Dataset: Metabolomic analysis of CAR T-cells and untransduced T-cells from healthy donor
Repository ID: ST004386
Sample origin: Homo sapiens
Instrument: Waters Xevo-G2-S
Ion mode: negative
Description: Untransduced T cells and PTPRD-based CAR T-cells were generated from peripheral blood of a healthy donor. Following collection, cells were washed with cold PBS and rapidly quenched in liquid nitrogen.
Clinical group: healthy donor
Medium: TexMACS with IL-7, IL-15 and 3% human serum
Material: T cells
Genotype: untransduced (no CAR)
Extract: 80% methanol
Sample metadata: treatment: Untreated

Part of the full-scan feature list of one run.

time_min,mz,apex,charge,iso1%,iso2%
11.29,192.121,2.1e4,-,-,-
11.29,445.203,2.0e4,-,-,-
11.29,633.131,1.9e4,-,-,-
11.29,627.117,1.9e4,1,24,-
11.29,320.068,1.5e4,-,-,-
11.29,393.114,1.5e4,-,-,-
11.29,378.164,1.5e4,-,-,-
11.29,377.145,1.5e4,-,-,-
11.29,513.121,1.4e4,-,-,-
11.29,405.202,1.3e4,-,-,-
11.29,210.084,1.1e4,-,-,-
11.29,151.081,9.7e3,-,-,-
11.29,205.130,8.8e3,-,-,-
11.29,434.117,7.9e3,-,-,-
11.29,763.090,6.6e3,-,-,-
11.29,177.097,6.3e3,-,-,-
11.29,461.103,5.5e3,-,-,-
11.29,149.066,5.5e3,-,-,-
11.29,717.094,4.8e3,-,-,-
11.29,148.059,4.6e3,-,-,-
11.29,531.092,4.5e3,-,-,-
11.29,463.103,4.4e3,-,-,-
11.31,351.145,7.8e3,-,-,-
11.31,318.991,4.5e3,-,-,-
11.32,427.332,9.6e3,-,-,-
11.32,322.902,4.4e3,-,-,-
11.32,460.871,3.9e3,-,-,-
11.34,349.140,8.7e3,-,-,-
11.36,303.046,6.3e3,-,-,-
11.36,533.196,4.8e3,-,-,-
11.36,315.192,4.2e3,-,-,-
11.36,420.914,3.7e3,-,-,-
11.38,437.256,1.6e4,-,-,-
11.38,130.949,1.4e4,-,-,-
11.38,347.125,8.4e3,-,-,-
11.38,507.216,4.7e3,-,-,-
11.38,301.171,4.3e3,-,-,-
11.39,307.126,2.2e4,-,-,-
11.39,489.287,1.4e4,-,-,-
11.39,377.171,8.2e3,-,-,-
11.39,154.068,7.1e3,-,-,-
11.39,100.937,6.0e3,-,-,-
11.39,597.954,5.2e3,-,-,-
11.39,330.928,4.9e3,-,-,-
11.39,113.931,4.3e3,-,-,-
11.39,283.202,3.9e3,-,-,-
11.39,289.893,3.9e3,-,-,-
11.41,428.954,6.8e3,-,-,-
11.43,239.075,6.3e3,-,-,-
11.44,241.082,2.0e4,-,-,-
11.44,743.044,1.5e4,1,35,-
11.46,534.314,5.5e3,-,-,-
11.48,335.233,2.9e4,-,-,-
11.48,491.208,1.4e4,-,-,-
11.48,193.095,5.4e3,-,-,-
11.50,179.113,6.9e3,-,-,-
11.50,333.217,3.8e3,-,-,-
11.51,377.171,1.4e4,-,-,-
11.51,347.196,1.3e4,-,-,-
11.53,338.205,3.0e4,-,-,-
11.53,292.199,1.8e4,-,-,-
11.53,209.161,1.6e4,-,-,-
11.53,577.342,1.3e4,-,-,-
11.53,349.142,7.5e3,-,-,-
11.53,183.144,6.8e3,-,-,-
11.53,285.216,4.1e3,-,-,-
11.53,154.980,3.9e3,-,-,-
11.53,211.141,3.9e3,-,-,-
11.55,146.941,4.7e3,-,-,-
11.55,201.155,4.2e3,-,-,-
11.55,306.932,4.1e3,-,-,-
11.56,307.126,2.8e4,-,-,-
11.56,343.307,8.4e3,-,-,-
11.56,329.243,4.9e3,-,-,-
11.58,252.081,2.2e4,1,14,12
11.58,348.033,1.5e4,-,-,-
11.58,157.016,6.2e3,-,-,-
11.60,224.174,2.4e4,-,-,-
11.60,181.141,6.0e3,-,-,-
11.60,441.141,4.9e3,-,-,-
11.62,335.234,2.4e4,-,-,-
11.62,213.158,6.5e3,-,-,-
11.63,224.099,9.0e3,-,-,-
11.63,461.180,4.5e3,-,-,-
11.65,237.101,4.4e3,-,-,-
11.68,399.249,3.5e4,1,20,-
11.68,467.238,1.0e4,-,-,-
11.68,467.292,7.4e3,-,-,-
11.68,415.215,5.2e3,-,-,-
11.68,172.975,4.7e3,-,-,-
11.68,178.057,4.3e3,-,-,-
11.70,779.284,1.5e4,2,58,-
11.70,390.208,1.2e4,-,-,-
11.70,377.171,7.6e3,-,-,-
11.70,190.936,4.2e3,-,-,-
11.70,269.101,3.7e3,-,-,-
11.72,291.099,6.5e3,-,-,-
11.72,295.148,5.4e3,-,-,-
11.72,255.600,5.1e3,-,-,-
11.72,237.099,3.7e3,-,-,-
11.74,249.090,2.4e4,2,24,-
11.74,521.164,4.9e3,-,-,-
11.75,299.161,5.9e3,-,-,-
11.77,213.156,1.1e4,-,-,-
11.77,573.315,7.1e3,-,-,-
11.77,239.173,7.0e3,-,-,-
11.77,268.877,5.8e3,-,-,-
11.77,245.005,5.5e3,-,-,-
11.80,353.212,1.2e4,-,-,-
11.80,347.126,8.8e3,-,-,-
11.80,243.005,6.7e3,-,-,-
11.80,351.191,4.5e3,-,-,-
11.80,330.925,4.4e3,-,-,-
11.82,329.206,7.6e3,-,-,-
11.84,497.182,1.4e4,-,-,-
11.84,241.153,7.4e3,-,-,-
11.84,282.217,6.9e3,-,-,-
11.84,491.139,4.4e3,-,-,-
11.86,361.176,3.4e4,1,16,-
11.86,193.166,1.1e4,-,-,-
11.86,329.244,1.1e4,-,-,-
11.86,395.255,1.0e4,-,-,-
11.86,225.060,1.0e4,-,-,-
11.86,249.193,7.6e3,-,-,-
11.86,429.165,7.0e3,-,-,-
11.86,423.150,6.0e3,-,-,-
11.87,473.293,3.1e4,1,27,-
11.87,541.282,8.5e3,-,-,-
11.87,505.151,4.8e3,-,-,-
11.87,565.150,3.8e3,-,-,-
11.89,259.044,1.2e4,-,-,-
11.89,425.316,9.6e3,-,-,-
11.89,521.166,5.8e3,-,-,-
11.89,512.898,4.2e3,-,-,-
11.91,269.094,2.3e4,1,13,-
11.91,355.208,3.7e3,-,-,-
11.92,514.274,9.9e3,-,-,-
11.92,341.204,6.6e3,-,-,-
11.92,146.940,5.0e3,-,-,-
11.94,349.142,5.6e3,-,-,-
11.94,263.174,4.8e3,-,-,-
11.94,423.240,3.9e3,-,-,-
11.96,149.066,6.8e3,-,-,-
11.98,257.058,1.1e4,-,-,-
11.98,793.299,1.1e4,2,68,-
11.99,372.913,2.6e4,-,-,-
11.99,570.868,2.3e4,-,-,-
11.99,121.035,1.9e4,-,-,-
11.99,191.953,1.8e4,-,-,-
11.99,175.966,1.3e4,-,-,-
11.99,248.914,1.3e4,-,-,-
11.99,136.939,7.8e3,-,-,-
11.99,176.964,6.8e3,-,-,-
11.99,278.921,5.7e3,-,-,-
11.99,172.963,4.7e3,-,-,-
12.00,489.229,6.1e3,1,23,-
12.00,337.196,5.0e3,-,-,-
12.02,331.262,7.2e3,-,-,-
12.02,506.999,5.8e3,-,-,-
12.02,275.137,5.5e3,-,-,-
12.04,411.336,4.4e3,-,-,-
12.06,257.184,2.5e4,-,-,-
12.06,367.170,9.1e3,1,15,-
12.06,295.141,7.7e3,-,-,-
12.06,287.234,4.7e3,-,-,-
12.07,313.248,1.0e4,-,-,-
12.07,422.343,6.7e3,-,-,-
12.07,341.123,6.0e3,-,-,-
12.07,521.169,5.4e3,-,-,-
12.07,441.141,5.3e3,-,-,-
12.07,381.242,3.8e3,-,-,-
12.09,649.128,3.9e3,-,-,-
12.11,459.219,1.2e4,-,-,-
12.11,383.198,5.5e3,-,-,-
12.11,315.201,4.6e3,-,-,-
12.12,516.290,9.9e3,-,-,-
12.12,422.244,7.6e3,-,-,-
12.12,249.157,4.8e3,-,-,-
12.12,498.186,3.9e3,-,-,-
12.12,242.085,3.9e3,-,-,-
12.14,404.164,7.1e3,-,-,-
12.14,351.196,5.8e3,-,-,-
12.16,201.156,1.7e4,-,-,-
12.16,397.122,7.2e3,-,-,-
12.18,475.225,1.7e4,-,-,-
12.18,335.234,1.1e4,-,-,-
12.18,449.195,5.5e3,-,-,-
12.18,465.121,5.2e3,-,-,-
12.19,587.329,2.2e4,-,-,-
12.19,499.185,6.8e3,-,-,-
12.19,251.105,5.6e3,-,-,-
12.21,360.287,1.1e4,-,-,-
12.21,347.126,8.5e3,-,-,-
12.23,330.990,2.3e4,-,-,-
12.23,299.164,9.2e3,-,-,-
12.23,343.224,7.2e3,-,-,-
12.24,421.241,3.2e4,-,-,-
12.24,493.273,4.1e3,-,-,-
12.24,234.074,3.9e3,-,-,-
12.28,184.010,8.9e3,-,-,-
12.30,587.156,1.3e4,-,-,-
12.30,455.365,9.1e3,1,34,-
12.30,381.130,8.9e3,-,-,-
12.30,532.285,6.7e3,-,-,-
12.30,241.190,4.2e3,-,-,-
12.30,322.901,3.9e3,-,-,-
12.31,353.111,2.4e4,-,-,-
12.31,349.143,5.5e3,-,-,-
12.31,241.187,4.3e3,-,-,-
12.33,288.094,1.0e4,-,-,-
12.33,515.148,5.2e3,-,-,-
12.33,362.953,4.5e3,-,-,-
12.33,639.141,4.2e3,-,-,-
12.35,404.163,8.3e3,-,-,-
12.35,243.202,5.7e3,-,-,-
12.36,249.591,5.7e3,-,-,-
12.36,287.048,4.6e3,-,-,-
12.36,208.929,4.0e3,-,-,-
12.38,573.345,6.8e3,-,-,-
12.40,287.232,2.3e4,1,15,-
12.40,528.421,1.3e4,-,-,-
12.40,390.209,8.3e3,-,-,-
12.40,311.235,5.3e3,-,-,-
12.42,255.600,5.0e3,-,-,-
12.42,655.145,4.9e3,-,-,-
12.43,540.291,1.5e4,1,36,-
12.43,516.291,1.0e4,-,-,-
12.43,292.994,8.5e3,-,-,-
12.45,492.371,6.2e3,-,-,-
12.48,295.188,9.5e3,-,-,-
12.48,505.149,4.8e3,-,-,-
12.50,337.207,7.3e3,-,-,-
12.50,581.141,4.7e3,-,-,-
12.52,416.389,2.0e4,1,33,-
12.52,335.234,9.2e3,-,-,-
12.52,413.127,5.0e3,-,-,-
12.52,398.897,4.5e3,-,-,-
12.54,253.092,1.5e4,-,-,-
12.55,540.292,3.1e4,1,31,-
12.55,365.207,2.0e4,-,-,-
12.55,255.098,1.5e4,-,-,-
12.55,608.283,7.0e3,-,-,-
12.55,376.228,4.5e3,-,-,-
12.57,516.292,1.3e4,-,-,-
12.57,295.142,6.3e3,-,-,-
12.57,309.112,5.8e3,-,-,-
12.57,376.232,4.8e3,-,-,-
12.59,323.180,7.4e3,-,-,-
12.60,581.152,1.2e4,-,-,-
12.60,417.225,5.8e3,-,-,-
12.60,528.854,5.6e3,-,-,-
12.60,322.901,5.0e3,-,-,-
12.60,195.059,4.5e3,-,-,-
12.62,242.185,8.8e3,-,-,-
12.62,645.310,5.9e3,-,-,-
12.62,341.119,4.5e3,-,-,-
12.62,429.165,4.4e3,-,-,-
12.62,462.892,3.8e3,-,-,-
12.64,469.381,2.5e4,-,-,-
12.64,392.867,5.2e3,-,-,-
12.66,239.173,1.4e4,-,-,-
12.66,542.307,5.9e3,-,-,-
12.66,285.218,4.9e3,-,-,-
12.67,511.174,1.3e4,-,-,-
12.67,879.155,1.2e4,1,30,-
12.67,604.347,5.1e3,-,-,-
12.69,287.233,1.4e4,-,-,-
12.71,584.281,9.3e3,-,-,-
12.71,341.122,5.1e3,-,-,-
12.72,460.861,5.7e3,-,-,-
12.72,237.101,3.9e3,-,-,-
12.74,455.262,5.4e3,-,-,-
12.76,272.065,1.4e4,-,-,-
12.76,448.321,8.6e3,-,-,-
12.79,540.292,1.9e4,1,36,-
12.79,542.306,8.0e3,-,-,-
12.79,150.921,7.8e3,1,14,-
12.79,349.139,6.0e3,-,-,-
12.79,608.281,4.7e3,-,-,-
12.81,347.125,9.7e3,-,-,-
12.81,528.845,4.3e3,-,-,-
12.81,254.936,4.0e3,-,-,-
12.83,469.381,1.3e4,-,-,-
12.83,509.132,4.4e3,-,-,-
12.84,271.200,2.4e4,-,-,-
12.84,267.205,2.2e4,-,-,-
12.84,311.237,6.3e3,-,-,-
12.86,240.920,6.0e3,-,-,-
12.86,255.602,4.8e3,-,-,-
12.90,1013.151,2.1e4,-,-,-
12.90,645.171,1.5e4,-,-,-
12.90,308.909,3.7e3,-,-,-
12.93,367.250,8.6e3,-,-,-
12.93,705.349,7.1e3,-,-,-
12.95,516.291,8.9e3,-,-,-
12.95,376.231,6.6e3,-,-,-
12.96,254.935,4.5e3,-,-,-
12.96,239.134,4.2e3,-,-,-
12.98,352.088,2.9e4,1,22,-
12.98,323.177,1.3e4,-,-,-
12.98,521.167,5.3e3,-,-,-
12.98,420.077,4.8e3,-,-,-
12.99,372.914,2.5e4,-,-,-
12.99,121.035,1.9e4,-,-,-
12.99,147.003,1.7e4,-,-,-
12.99,232.928,1.5e4,-,-,-
12.99,638.855,1.3e4,-,-,-
12.99,248.915,1.3e4,-,-,-
12.99,136.938,7.2e3,-,-,-
12.99,176.964,6.8e3,-,-,-
12.99,187.105,6.6e3,-,-,-
12.99,278.919,5.3e3,-,-,-
12.99,161.986,4.2e3,-,-,-
13.01,904.177,1.3e4,1,39,-
13.04,417.223,4.7e3,-,-,-
13.04,145.943,3.7e3,-,-,-
13.06,311.236,8.7e3,-,-,-
13.06,429.340,4.8e3,-,-,-
13.06,242.083,3.8e3,-,-,-
13.08,439.370,3.6e4,1,28,-
13.08,807.349,3.5e4,1,38,8
13.08,456.360,1.5e4,-,-,-
13.08,215.172,1.3e4,-,-,-
13.08,473.298,6.1e3,-,-,-
13.08,333.146,5.4e3,-,-,-
13.08,267.206,4.9e3,-,-,-
13.08,534.871,3.7e3,-,-,-
13.10,616.950,3.8e3,-,-,-
13.11,392.867,5.4e3,-,-,-
13.13,1077.164,1.4e4,-,-,-
13.13,709.186,9.7e3,-,-,-
13.13,417.226,8.0e3,-,-,-
13.13,581.146,6.5e3,-,-,-
13.13,256.200,6.1e3,-,-,-
13.13,368.913,4.7e3,-,-,-
13.15,315.207,2.4e4,-,-,-
13.15,404.098,1.7e4,-,-,-
13.15,383.196,1.6e4,-,-,-
13.15,453.349,6.3e3,-,-,-
13.15,460.861,6.2e3,-,-,-
13.15,521.163,5.5e3,-,-,-
13.15,368.904,5.0e3,-,-,-
13.16,257.220,5.5e3,-,-,-
13.16,421.243,4.3e3,-,-,-
13.16,466.877,3.8e3,-,-,-
13.20,540.292,2.0e4,-,-,-
13.20,413.134,1.8e4,-,-,-
13.20,451.242,1.5e4,-,-,-
13.20,295.140,5.6e3,-,-,-
13.22,357.238,8.0e3,-,-,-
13.22,587.219,5.5e3,-,-,-
13.22,483.175,3.9e3,-,-,-
13.23,449.229,2.0e4,-,-,-
13.23,517.217,1.2e4,-,-,-
13.23,585.207,7.0e3,-,-,-
13.23,511.201,6.0e3,-,-,-
13.23,533.184,5.5e3,-,-,-
13.23,242.184,4.6e3,-,-,-
13.23,330.901,4.0e3,-,-,-
13.23,469.171,3.7e3,-,-,-
13.25,241.190,1.2e4,-,-,-
13.25,335.235,1.2e4,-,-,-
13.25,803.156,8.8e3,-,-,-
13.25,530.884,4.7e3,-,-,-
13.25,403.214,4.6e3,-,-,-
13.25,949.139,4.4e3,-,-,-
13.25,498.955,3.7e3,-,-,-
13.27,598.868,5.1e3,-,-,-
13.32,501.145,8.1e3,-,-,-
13.32,521.170,5.2e3,-,-,-
13.32,355.127,3.9e3,-,-,-
13.32,388.887,3.7e3,-,-,-
13.34,551.387,3.5e4,1,35,-
13.34,451.370,2.9e4,-,-,-
13.34,619.376,1.2e4,-,-,-
13.34,237.100,4.0e3,-,-,-
13.35,443.101,6.6e3,-,-,-
13.35,295.149,5.0e3,-,-,-
13.35,544.322,4.8e3,-,-,-
13.37,132.874,7.6e3,-,-,-
13.37,421.115,6.7e3,-,-,-
13.37,229.188,4.4e3,-,-,-
13.37,458.880,4.1e3,-,-,-
13.39,403.222,2.8e4,1,22,-
13.39,353.125,2.2e4,1,17,-
13.39,509.258,1.2e4,-,-,-
13.39,134.871,9.2e3,-,-,-
13.39,280.092,6.9e3,-,-,-
13.39,443.097,6.0e3,-,-,-
13.39,355.209,3.7e3,-,-,-
13.40,194.913,1.2e4,-,-,-
13.40,320.898,1.1e4,-,-,-
13.40,539.120,5.8e3,-,-,-
13.40,180.929,3.9e3,-,-,-
13.44,591.137,6.5e3,-,-,-
13.44,362.959,4.6e3,-,-,-
13.44,283.203,4.0e3,-,-,-
13.44,456.161,3.7e3,-,-,-
13.46,523.148,9.2e3,1,20,-
13.46,322.901,5.4e3,-,-,-
